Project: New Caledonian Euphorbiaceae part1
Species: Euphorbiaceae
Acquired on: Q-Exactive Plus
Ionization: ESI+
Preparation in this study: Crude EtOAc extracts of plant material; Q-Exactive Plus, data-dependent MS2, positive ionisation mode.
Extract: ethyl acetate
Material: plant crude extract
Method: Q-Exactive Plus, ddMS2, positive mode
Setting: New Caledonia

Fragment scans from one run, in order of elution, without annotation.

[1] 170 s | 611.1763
++++ [> 60 %]: 163.0385. +++ [25–60 %]: 147.0437 / 209.0440. ++ [5–25 %]: 114.0912 / 167.0340 / 325.0702 / 413.1518 / 179.0338 / 353.0644 / 309.0745. + [≤ 5 %]: 205.0496 / 228.1595 / 164.0419 / 287.0922.

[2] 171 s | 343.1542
++++ [> 60 %]: 137.0594 / 153.0544 / 163.0750. +++ [25–60 %]: 149.0594 / 131.0488 / 151.0752 / 147.0440 / 161.0594. ++ [5–25 %]: 179.0700 / 175.0752 / 133.0645 / 297.1111 / 95.0861 / 311.1274.

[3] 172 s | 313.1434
++++ [> 60 %]: 123.0440 / 149.0594 / 133.0646 / 137.0595. +++ [25–60 %]: 131.0491 / 121.0648. ++ [5–25 %]: 163.0749 / 218.8683 / 308.8998 / 114.0914 / 105.0704 / 103.0549. + [≤ 5 %]: 93.0697 / 81.0698.

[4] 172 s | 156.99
++++ [> 60 %]: 125.0025 / 115.9641 / 106.9921. +++ [25–60 %]: 97.0078 / 74.9380. ++ [5–25 %]: 133.9745 / 126.9553 / 78.9974 / 53.9397 / 110.0714 / 92.9484 / 133.9500 / 72.9376. + [≤ 5 %]: 113.9638.

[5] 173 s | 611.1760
++++ [> 60 %]: 147.0437. ++ [5–25 %]: 309.0753 / 337.0697 / 114.0911 / 209.0436 / 189.0533 / 163.0382. + [≤ 5 %]: 233.0432 / 167.0332.

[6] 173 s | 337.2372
++++ [> 60 %]: 135.0800. ++ [5–25 %]: 319.2252 / 95.0856 / 107.0855 / 135.1165 / 153.0904 / 161.1319 / 121.1009 / 109.1011 / 283.2044 / 133.1008 / 145.1012 / 147.1160 / 93.0701.

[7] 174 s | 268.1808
++++ [> 60 %]: 74.0969. +++ [25–60 %]: 195.0914. ++ [5–25 %]: 268.1804 / 175.1227. + [≤ 5 %]: 196.0948.

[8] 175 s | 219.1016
++++ [> 60 %]: 189.0908 / 219.1010. +++ [25–60 %]: 174.0672 / 201.0912 / 131.0853 / 159.0801. ++ [5–25 %]: 157.0647 / 159.1168 / 129.0700 / 141.0699 / 192.9622 / 134.9562 / 105.0701 / 186.0676.

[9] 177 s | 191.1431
++++ [> 60 %]: 191.1429 / 109.1013 / 107.0857. +++ [25–60 %]: 173.1322 / 121.1012 / 135.0803 / 131.0855 / 133.1012 / 71.0497. ++ [5–25 %]: 147.1166 / 105.0700 / 149.1322 / 123.0807 / 149.0961.

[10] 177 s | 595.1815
++++ [> 60 %]: 147.0439. +++ [25–60 %]: 309.0754. ++ [5–25 %]: 337.0711 / 287.0908 / 189.0546 / 457.1271 / 167.0333 / 209.0441 / 145.0644 / 159.0432. + [≤ 5 %]: 119.0490.

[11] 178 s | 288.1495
++++ [> 60 %]: 195.0915 / 288.1491. ++ [5–25 %]: 94.0654 / 196.0950.

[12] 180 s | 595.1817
++++ [> 60 %]: 147.0439. ++ [5–25 %]: 209.0442 / 309.0751 / 148.0473 / 337.0705 / 167.0338 / 287.0912 / 189.0543 / 310.0788 / 179.0336. + [≤ 5 %]: 119.0492 / 338.0747 / 233.0439 / 355.0799.

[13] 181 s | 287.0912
++++ [> 60 %]: 167.0337 / 147.0439. +++ [25–60 %]: 195.0914 / 287.0905. ++ [5–25 %]: 185.0443. + [≤ 5 %]: 168.0372 / 148.0474 / 94.0654.

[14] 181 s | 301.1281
++++ [> 60 %]: 151.0753. +++ [25–60 %]: 235.0964. ++ [5–25 %]: 95.0495 / 141.0546 / 123.0441 / 111.0443 / 139.0753 / 189.0907 / 67.0548 / 79.0547 / 139.0390 / 207.0654 / 97.0651 / 113.0600.

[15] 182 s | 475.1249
++++ [> 60 %]: 147.0439. +++ [25–60 %]: 309.0755 / 209.0443. ++ [5–25 %]: 167.0338 / 179.0338 / 337.0704 / 281.0806 / 148.0472 / 233.0441 / 119.0492. + [≤ 5 %]: 310.0789 / 197.0444 / 191.0337 / 145.0649.

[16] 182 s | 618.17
++++ [> 60 %]: 497.1052 / 179.0337. +++ [25–60 %]: 333.0573 / 351.0672 / 498.1096 / 143.0313 / 453.1140 / 315.0477 / 263.0548 / 213.0162 / 311.0940 / 147.0436 / 471.1249 / 275.0553.

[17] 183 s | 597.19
++++ [> 60 %]: 147.0440. +++ [25–60 %]: 148.0473. ++ [5–25 %]: 310.0788 / 338.0740 / 209.0444 / 309.0754 / 337.0703 / 167.0339 / 189.0546 / 210.0477 / 179.0338 / 287.0911. + [≤ 5 %]: 311.0822 / 149.0494.

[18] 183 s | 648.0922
++++ [> 60 %]: 147.0440. ++ [5–25 %]: 266.9586 / 307.9608 / 321.9771 / 383.0196 / 400.0233 / 382.0141 / 119.0491 / 259.9768 / 148.0477. + [≤ 5 %]: 394.9847 / 250.9635 / 209.0442 / 366.0177.

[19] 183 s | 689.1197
++++ [> 60 %]: 147.0439 / 369.0049 / 387.0161. +++ [25–60 %]: 515.0402 / 383.0211 / 371.0201. ++ [5–25 %]: 400.0247 / 382.0119 / 388.0209 / 394.9824 / 386.0077 / 401.0323 / 370.0107 / 366.0184.

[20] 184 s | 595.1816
++++ [> 60 %]: 147.0439. ++ [5–25 %]: 309.0753 / 337.0703 / 209.0443. + [≤ 5 %]: 189.0541 / 167.0337 / 287.0910 / 355.0806 / 233.0441 / 179.0333 / 148.0472 / 119.0493.

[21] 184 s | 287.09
++++ [> 60 %]: 167.0337 / 147.0439. +++ [25–60 %]: 287.0908. ++ [5–25 %]: 185.0444. + [≤ 5 %]: 168.0371 / 148.0468 / 119.0492.

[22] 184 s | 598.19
++++ [> 60 %]: 147.0439. +++ [25–60 %]: 148.0472. ++ [5–25 %]: 149.0494 / 209.0442 / 311.0809 / 339.0757 / 310.0785 / 210.0475 / 309.0750 / 338.0739 / 119.0492. + [≤ 5 %]: 337.0703 / 211.0493 / 167.0338.

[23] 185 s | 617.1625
++++ [> 60 %]: 497.1059. ++ [5–25 %]: 453.1165 / 351.0679 / 333.0573 / 315.0476 / 143.0314 / 498.1108 / 179.0341 / 147.0441 / 471.1248 / 617.1638 / 213.0155 / 263.0544 / 311.0887.

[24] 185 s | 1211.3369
++++ [> 60 %]: 497.1060 / 617.1635. +++ [25–60 %]: 453.1156. ++ [5–25 %]: 471.1268 / 333.0576 / 618.1672 / 498.1092 / 351.0681 / 435.1049 / 147.0442 / 311.0945 / 315.0482 / 143.0315. + [≤ 5 %]: 599.1544.

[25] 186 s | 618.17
++++ [> 60 %]: 497.1057. +++ [25–60 %]: 498.1084 / 333.0568. ++ [5–25 %]: 351.0691 / 453.1160 / 179.0335 / 143.0314 / 147.0440 / 213.0155 / 315.0472 / 311.0877 / 454.1192 / 275.0547 / 471.1269.

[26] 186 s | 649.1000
++++ [> 60 %]: 147.0439. ++ [5–25 %]: 266.9586 / 148.0473 / 307.9604 / 383.0208 / 119.0493 / 250.9632. + [≤ 5 %]: 529.0458 / 321.9773 / 259.9763 / 401.0309 / 303.9660 / 366.0176.

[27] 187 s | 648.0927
++++ [> 60 %]: 147.0438. ++ [5–25 %]: 266.9582 / 307.9617 / 119.0492 / 383.0228. + [≤ 5 %]: 321.9766 / 303.9669 / 259.9763 / 148.0470 / 382.0116 / 250.9641 / 333.9785 / 400.0227 / 366.0175.

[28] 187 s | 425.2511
++++ [> 60 %]: 425.2516. ++ [5–25 %]: 114.0914 / 355.1724. + [≤ 5 %]: 105.9690.

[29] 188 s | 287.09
++++ [> 60 %]: 167.0337 / 147.0440. +++ [25–60 %]: 287.0913. ++ [5–25 %]: 195.0919 / 185.0442 / 119.0495. + [≤ 5 %]: 168.0370 / 148.0469.

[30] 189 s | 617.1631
++++ [> 60 %]: 497.1053. ++ [5–25 %]: 453.1169 / 333.0558 / 351.0680 / 143.0310 / 147.0439 / 65.9800 / 213.0152 / 498.1066 / 617.1594 / 179.0333 / 315.0464. + [≤ 5 %]: 311.0901 / 263.0534.
